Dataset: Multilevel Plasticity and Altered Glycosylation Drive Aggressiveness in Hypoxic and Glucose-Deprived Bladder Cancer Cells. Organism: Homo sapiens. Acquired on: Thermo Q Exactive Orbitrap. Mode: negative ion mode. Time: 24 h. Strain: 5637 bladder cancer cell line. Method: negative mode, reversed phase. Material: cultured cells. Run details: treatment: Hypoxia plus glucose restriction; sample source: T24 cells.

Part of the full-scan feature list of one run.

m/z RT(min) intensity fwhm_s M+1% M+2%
177.9661 7.45 1.2e5 136 - -
163.9509 7.45 7.8e4 177 - -
157.0234 7.45 5.8e4 20 - -
353.8710 7.45 5.3e4 14 - -
171.8340 7.45 5.2e4 38 - -
208.9611 7.48 2.0e5 205 - -
338.8956 7.48 9.9e4 117 - -
227.1656 7.48 7.9e4 5 - -
174.8939 7.48 5.7e4 61 - -
294.8865 7.50 2.4e5 117 - -
338.9199 7.50 1.2e5 189 - -
246.8870 7.50 1.1e5 193 - -
180.9232 7.50 1.0e5 130 - -
311.8586 7.50 7.5e4 21 - -
176.8259 7.50 7.2e4 75 - -
185.0816 7.50 5.8e4 152 - -
190.9352 7.50 5.7e4 8 - -
405.8652 7.50 5.4e4 16 - -
259.9343 7.52 2.3e5 388 - -
174.8288 7.52 1.9e5 131 - -
452.2796 7.52 1.7e5 5 - -
265.8518 7.52 9.5e4 212 - -
193.8394 7.52 8.0e4 111 - -
389.8929 7.52 7.9e4 111 - -
182.8369 7.52 7.6e4 109 - -
362.8745 7.52 5.0e4 17 - -
174.9481 7.54 1.2e5 98 - -
187.8424 7.54 1.1e5 100 - -
187.8539 7.54 9.8e4 38 - -
209.8706 7.54 5.9e4 18 - -
178.8399 7.56 2.3e5 169 - -
154.8979 7.56 1.2e5 212 - -
214.8759 7.56 8.6e4 26 - -
360.9710 7.56 6.2e4 29 - -
200.9047 7.56 5.7e4 21 - -
108.0194 7.56 4.8e4 11 - -
263.8774 7.56 4.8e4 33 - -
231.0352 7.56 4.3e4 14 - -
768.5204 7.56 4.3e4 14 - -
115.0756 7.59 1.3e5 273 - -
557.3225 7.59 1.1e5 5 - -
530.3036 7.59 7.2e4 5 - -
173.8310 7.59 5.4e4 37 - -
138.9288 7.59 4.5e4 11 - -
79.9562 7.61 5.8e4 11 - -
406.9505 7.61 5.0e4 8 - -
117.0188 7.61 4.5e4 9 - -
526.2956 7.63 4.1e5 7 - -
323.2237 7.63 1.7e5 8 - -
452.3158 7.63 8.6e4 8 - -
191.8428 7.63 6.1e4 60 - -
104.9529 7.63 4.1e4 7 - -
172.8297 7.65 4.8e5 144 - -
317.2131 7.65 2.5e5 8 - -
311.8770 7.65 9.2e4 121 - -
80.9738 7.65 8.0e4 285 - -
123.0079 7.65 6.5e4 113 - -
165.8361 7.65 5.8e4 48 - -
245.9848 7.67 5.3e5 107 - -
614.3484 7.67 1.5e5 7 - -
175.9512 7.67 1.4e5 180 - -
235.9729 7.67 8.7e4 171 - -
257.2130 7.67 7.7e4 5 - -
171.8882 7.67 7.4e4 129 - -
273.0666 7.67 7.4e4 88 - -
192.9287 7.67 6.5e4 92 - -
746.5160 7.69 9.0e4 98 - -
764.5234 7.69 6.3e4 15 - -
353.8956 7.69 5.2e4 32 - -
146.9711 7.69 4.5e4 7 - -
271.2288 7.72 4.0e5 20 19 -
263.1661 7.72 1.3e5 7 - -
322.8871 7.72 5.6e4 13 - -
182.9967 7.72 5.0e4 16 - -
199.8496 7.74 5.2e5 219 - -
274.9102 7.74 4.9e4 8 - -
158.8462 7.78 4.4e5 91 - -
220.8535 7.78 2.1e5 225 - -
502.2957 7.78 1.5e5 7 - -
243.1607 7.78 1.3e5 5 - -
201.1133 7.78 5.4e4 7 - -
267.8753 7.78 5.4e4 11 - -
163.8723 7.78 4.8e4 9 - -
144.1023 7.81 2.9e5 7 - -
188.0926 7.81 2.4e5 5 - -
602.3248 7.81 2.1e5 5 - -
426.3605 7.81 1.8e5 7 - -
329.2708 7.81 1.7e5 7 - -
462.3375 7.81 1.4e5 5 - -
489.3561 7.81 1.2e5 5 - -
428.3760 7.81 1.1e5 5 - -
238.8588 7.81 1.0e5 106 - -
187.8694 7.81 7.6e4 25 - -
240.8558 7.81 6.6e4 57 - -
117.0191 7.81 5.5e4 23 - -
272.9601 7.81 5.1e4 49 - -
557.3228 7.83 3.8e5 7 - -
530.3037 7.83 2.9e5 7 - -
670.2904 7.83 1.2e5 5 - -
221.8427 7.83 1.2e5 180 - -
